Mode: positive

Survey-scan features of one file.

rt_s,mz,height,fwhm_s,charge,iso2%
991,157.089,1.3e1,7,-,-
991,628.587,1.1e1,4,-,-
991,594.603,3.5e1,6,-,-
991,103.959,3.4e1,16,-,-
991,608.599,2.5e1,3,-,-
991,149.935,1.0e1,3,-,-
991,101.508,5.1e0,6,-,-
992,273.170,3.2e1,7,-,-
992,494.814,2.2e1,5,-,-
992,662.664,2.0e1,10,-,-
992,184.988,3.1e1,11,-,-
992,554.569,2.6e1,6,-,-
992,562.546,2.3e1,6,-,-
992,145.963,1.3e1,5,-,-
992,113.020,1.3e1,3,-,-
992,577.548,8.1e0,6,-,-
993,217.104,2.4e1,6,-,-
993,650.667,1.8e1,5,-,-
993,453.789,1.8e1,5,-,-
993,510.505,1.6e1,4,-,-
993,542.572,1.5e1,5,-,-
993,147.935,9.1e0,8,-,-
993,561.535,6.1e0,5,-,-
993,648.647,2.4e1,13,-,-
993,639.214,1.0e1,4,-,-
994,568.569,2.5e1,4,-,-
994,498.510,1.0e1,3,-,-
994,610.616,2.2e1,4,-,-
994,536.512,1.8e1,8,-,-
994,647.647,1.0e1,5,-,-
994,110.022,1.0e1,9,-,-
995,580.572,3.0e1,6,-,-
995,102.082,2.1e1,6,-,-
995,646.626,1.5e1,5,-,-
995,526.533,1.4e1,5,-,-
995,604.585,2.1e1,5,-,-
995,111.524,1.2e1,5,-,-
996,139.994,3.4e1,4,-,-
996,632.623,1.7e1,5,-,-
996,243.888,1.4e1,3,-,-
996,509.494,1.0e1,5,-,-
996,597.641,9.1e0,3,-,-
996,444.338,5.1e0,5,-,-
997,606.595,3.4e1,11,-,-
997,273.175,3.1e1,7,-,-
997,644.611,2.9e1,3,-,-
997,568.580,2.7e1,4,-,-
997,541.550,7.7e0,5,-,-
997,556.581,9.1e0,4,-,-
997,659.638,8.1e0,3,-,-
997,171.153,8.1e0,5,-,-
998,630.601,1.7e1,3,-,-
998,226.960,7.7e0,5,-,-
999,692.711,1.4e1,3,-,-
999,136.023,1.0e1,6,-,-
999,112.088,1.0e1,8,-,-
999,331.212,9.0e0,5,-,-
999,658.533,8.7e0,3,-,-
999,541.455,7.1e0,2,-,-
999,273.170,3.0e1,4,-,-
999,523.515,8.1e0,5,-,-
999,715.166,7.1e0,2,-,-
999,678.691,7.1e0,6,-,-
999,633.631,6.6e0,6,-,-
999,112.521,6.1e0,10,-,-
999,113.965,5.1e0,4,-,-
1000,436.352,2.2e1,4,-,-
1000,570.504,1.4e1,5,-,-
1000,583.599,9.3e0,3,-,-
1000,143.001,7.1e0,4,-,-
1000,539.534,1.1e1,4,-,-
1000,228.198,6.1e0,3,-,-
1001,660.659,1.8e1,5,-,-
1001,359.249,1.3e1,8,-,-
1001,241.882,3.0e0,4,-,-
1001,622.635,2.6e1,16,-,-
1001,610.625,1.9e1,4,-,-
1001,602.560,1.4e1,4,-,-
1001,506.481,6.1e0,4,-,-
1002,578.578,2.3e1,6,-,-
1002,574.531,1.4e1,3,-,-
1002,674.644,1.3e1,5,-,-
1002,688.695,1.2e1,4,-,-
1002,571.492,1.0e1,3,-,-
1002,555.588,8.6e0,2,-,-
1002,662.662,1.8e1,5,-,-
1002,265.963,1.0e1,7,-,-
1002,603.573,9.1e0,5,-,-
1003,173.085,1.1e1,9,-,-
1003,528.565,1.1e1,3,-,-
1003,511.488,8.1e0,6,-,-
1003,580.576,2.6e1,4,-,-
1003,564.564,2.4e1,4,-,-
1003,553.556,1.4e1,3,-,-
1003,625.665,5.1e0,3,-,-
1003,629.561,5.1e0,5,-,-
1004,592.585,2.6e1,9,-,-
1004,620.601,2.6e1,4,-,-
1004,634.640,2.2e1,3,-,-
1004,588.555,1.9e1,7,-,-
1004,579.583,1.2e1,6,-,-
1004,157.086,1.1e1,3,-,-
1004,497.488,6.1e0,6,-,-
1004,590.564,2.1e1,6,-,-
1004,540.548,1.8e1,6,-,-
1004,534.496,1.4e1,8,-,-
1004,600.540,1.0e1,5,-,-
1005,141.961,2.4e1,5,-,-
1005,526.532,1.9e1,5,-,-
1005,676.682,1.9e1,7,-,-
1005,574.548,1.2e1,5,-,-
1005,617.607,8.1e0,2,-,-
1005,674.644,1.3e1,5,-,-
1005,587.530,1.1e1,4,-,-
1006,149.025,2.5e1,6,-,-
1006,538.542,2.4e1,13,-,-
1006,623.650,1.0e1,3,-,-
1006,615.546,8.1e0,4,-,-
1006,698.680,8.1e0,2,-,-
1006,647.652,1.2e1,6,-,-
1006,532.492,1.1e1,11,-,-
1007,550.537,2.9e1,10,-,-
1007,215.125,1.8e1,4,-,-
1008,606.602,3.0e1,4,-,-
1008,496.493,1.2e1,6,-,-
1008,689.702,6.1e0,6,-,-
1008,578.574,3.4e1,6,-,-
1008,565.553,2.0e1,7,-,-
1008,650.658,1.9e1,3,-,-
1008,672.665,1.8e1,3,-,-
1008,664.679,1.1e1,9,-,-
1009,541.140,3.3e1,3,-,-
1009,660.650,2.2e1,6,-,-
1009,184.986,1.4e1,8,-,-
1009,543.121,9.1e0,6,-,-
1009,638.658,1.6e1,6,-,-
1009,575.423,1.3e1,10,-,-
1009,555.573,1.0e1,3,-,-
1009,509.476,6.1e0,4,-,-
1010,644.606,1.2e1,5,-,-
1010,620.612,3.0e1,8,-,-
1010,596.612,2.3e1,6,-,-
1011,580.587,3.0e1,12,-,-
1011,406.339,1.7e1,5,-,-
1011,648.652,2.1e1,6,-,-
1012,568.581,2.8e1,13,-,-
1012,215.133,2.3e1,7,-,-
1012,548.521,1.9e1,18,-,-
1012,551.525,1.7e1,5,-,-
1012,491.432,8.1e0,4,-,-
1012,646.629,2.3e1,8,1,-
1012,686.663,1.2e1,6,-,-
1013,582.603,2.8e1,9,-,-
1013,566.572,2.7e1,10,-,-
1013,173.084,1.1e1,3,-,-
1013,533.484,9.1e0,6,-,-
1013,529.445,6.1e0,3,-,-
1013,393.299,2.8e1,5,-,-
1013,522.492,1.3e1,5,-,-
1013,602.555,1.1e1,4,-,-
1014,552.567,3.3e1,4,-,-
1014,182.198,3.1e1,5,-,-
1014,359.248,1.0e1,5,-,-
1014,112.090,7.1e0,4,-,-
1014,715.188,5.1e0,4,-,-
1014,147.939,1.5e1,5,-,-
1014,157.088,1.2e1,5,-,-
1014,589.556,1.1e1,4,-,-
1014,257.139,9.1e0,7,-,-
1014,484.502,6.1e0,4,-,-
1015,158.965,1.2e1,4,-,-
1015,129.986,1.1e1,5,-,-
1015,651.656,8.2e0,4,-,-
1015,173.089,5.1e0,2,-,-
1016,565.548,1.7e1,4,-,-
1016,637.642,1.5e1,5,-,-
1016,124.086,1.1e1,5,-,-
1016,514.531,1.0e1,6,-,-
1016,157.079,6.1e0,5,-,-
1016,465.803,5.1e0,4,-,-
1016,618.606,3.2e1,9,-,-
1016,620.618,2.7e1,4,-,-
1016,630.599,2.1e1,4,-,-
1017,549.498,1.5e1,7,-,-
1017,692.702,1.0e1,3,-,-
1017,712.661,7.1e0,4,-,-
1017,636.640,2.0e1,5,-,-
1017,149.024,1.6e1,7,-,-
1017,112.111,6.1e0,6,-,-
1018,111.018,2.6e1,10,-,-
1018,510.504,1.6e1,4,-,-
1018,184.990,1.5e1,5,-,-
1018,567.583,1.5e1,3,-,-
1018,689.576,3.0e0,3,-,-
1018,540.558,1.9e1,7,-,-
1018,443.331,1.8e1,4,-,-
1018,112.085,6.5e0,4,-,-
1019,193.163,2.9e1,5,-,-
1019,438.286,1.9e1,4,-,-
1019,105.958,1.4e1,5,-,-
